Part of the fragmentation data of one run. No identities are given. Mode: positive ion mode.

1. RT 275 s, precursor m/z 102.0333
intense (above 25% of base peak): 88.0202; 79.0199; 97.0285; 100.0329; 99.0046. moderate (5-25%): 97.0540; 100.0816; 88.0953.

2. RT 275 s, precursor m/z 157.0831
intense (above 25% of base peak): 157.0835; 138.0377; 141.0624. moderate (5-25%): 102.0863; 117.9550; 129.0923; 133.0433; 111.0464; 135.0503.

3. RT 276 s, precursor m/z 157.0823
intense (above 25% of base peak): 157.0854; 90.9751; 146.0402. moderate (5-25%): 145.1623; 129.9792; 138.9195; 145.1862.

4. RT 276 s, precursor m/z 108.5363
intense (above 25% of base peak): 98.5109; 97.5128; 96.0109; 89.5059. moderate (5-25%): 101.3664; 98.7179; 98.5797.

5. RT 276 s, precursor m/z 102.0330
intense (above 25% of base peak): 88.0215; 97.0285; 79.0176; 100.0279.

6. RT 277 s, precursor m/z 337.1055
intense (above 25% of base peak): 337.1040; 335.2044; 319.2794; 129.0585; 227.1251; 299.1142. moderate (5-25%): 157.0265; 314.9202; 320.2840; 235.1308.

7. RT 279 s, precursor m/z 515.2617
intense (above 25% of base peak): 515.2625. moderate (5-25%): 402.1725; 195.1117; 140.0985; 263.1086; 297.2436; 255.1532; 391.3781; 303.0434; 125.0343.

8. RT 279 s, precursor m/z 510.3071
intense (above 25% of base peak): 209.1188; 135.0797; 173.0980; 472.0937; 454.9911; 150.9679; 506.2745; 493.2778; 493.3416; 270.9471.

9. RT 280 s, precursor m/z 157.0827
intense (above 25% of base peak): 157.0855. moderate (5-25%): 138.9971; 138.0588; 133.9691.

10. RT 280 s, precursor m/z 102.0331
intense (above 25% of base peak): 88.0224; 79.0198; 97.0261.

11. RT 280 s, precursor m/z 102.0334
intense (above 25% of base peak): 88.0229; 97.0264; 100.0347; 79.0160. faint (below 5%): 88.0823.

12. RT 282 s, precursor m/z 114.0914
intense (above 25% of base peak): 114.0911. moderate (5-25%): 97.0599.

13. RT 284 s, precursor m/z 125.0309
intense (above 25% of base peak): 81.0132; 104.0419; 125.0341; 107.0688.

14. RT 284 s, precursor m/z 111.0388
intense (above 25% of base peak): 98.5133; 107.0112; 111.0422; 89.5078; 82.7654.

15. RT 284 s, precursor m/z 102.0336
intense (above 25% of base peak): 88.0223; 97.0292; 79.0175; 102.0321; 89.0195; 100.0378. moderate (5-25%): 85.0086.

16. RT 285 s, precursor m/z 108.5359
intense (above 25% of base peak): 98.5086; 96.0071; 95.2160. moderate (5-25%): 87.0032.

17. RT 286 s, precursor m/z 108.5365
intense (above 25% of base peak): 98.5120. moderate (5-25%): 95.0279; 96.0052; 98.0555; 98.7161. faint (below 5%): 83.4905.

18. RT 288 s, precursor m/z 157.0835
intense (above 25% of base peak): 157.0848; 138.0587; 101.0625. moderate (5-25%): 116.0712. faint (below 5%): 145.8266.

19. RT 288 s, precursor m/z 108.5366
intense (above 25% of base peak): 98.5117; 88.5044; 97.5109. moderate (5-25%): 98.9670; 102.3476.

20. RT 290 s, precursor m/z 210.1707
intense (above 25% of base peak): 100.0991; 175.0984; 138.1250; 195.1309; 191.9283; 198.1192; 176.0652; 169.9908; 99.9881; 125.0875.

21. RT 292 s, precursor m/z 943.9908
intense (above 25% of base peak): 943.9832. moderate (5-25%): 216.1252; 324.8540; 107.9655; 407.2551; 737.5060; 154.0858; 653.2944; 899.7238; 510.8241.

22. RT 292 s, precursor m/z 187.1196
intense (above 25% of base peak): 187.1232; 163.1230; 116.0048; 144.0674; 156.0844; 115.0774; 169.1598.

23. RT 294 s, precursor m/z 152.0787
intense (above 25% of base peak): 129.0607; 97.9925; 140.0490; 135.1004; 94.0421; 125.0298; 109.0363; 133.9707; 141.0719; 92.8966.

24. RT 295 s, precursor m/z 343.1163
intense (above 25% of base peak): 343.1166; 207.0516; 321.1619; 341.2588; 297.0651; 174.0662; 327.0758; 238.8276; 241.0170; 202.8990.

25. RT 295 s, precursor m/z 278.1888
intense (above 25% of base peak): 157.0491; 139.0063; 91.0567; 167.0771; 84.9628; 175.0327; 262.0517; 233.1262; 221.0572; 205.0967.

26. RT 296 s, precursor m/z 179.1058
intense (above 25% of base peak): 179.1069. moderate (5-25%): 162.0102; 146.0547; 105.0318; 97.9876; 157.9869; 168.0756; 162.0963; 86.9885.

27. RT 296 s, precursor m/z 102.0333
intense (above 25% of base peak): 88.0235; 79.0139; 97.0252; 89.0194; 84.9609; 91.0264. moderate (5-25%): 79.0710; 99.8907.

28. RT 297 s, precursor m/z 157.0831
intense (above 25% of base peak): 157.0822; 131.0695; 97.0677; 143.9959. moderate (5-25%): 101.0665; 97.9905.

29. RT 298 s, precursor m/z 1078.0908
intense (above 25% of base peak): 157.0830. moderate (5-25%): 156.0887; 616.0079; 182.0880; 552.3896; 947.9995; 733.2476; 569.3239; 867.9526; 1035.3025.

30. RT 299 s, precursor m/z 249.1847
intense (above 25% of base peak): 249.1816; 231.1838; 192.1490; 213.1606; 214.1689; 184.9834; 209.9424; 190.1645. moderate (5-25%): 213.9246; 147.1139.

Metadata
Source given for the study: Homo sapiens
Instrument: maXis
Material: personal beauty product
Method: UPLC-Q-TOF maXis positive mode
Dataset: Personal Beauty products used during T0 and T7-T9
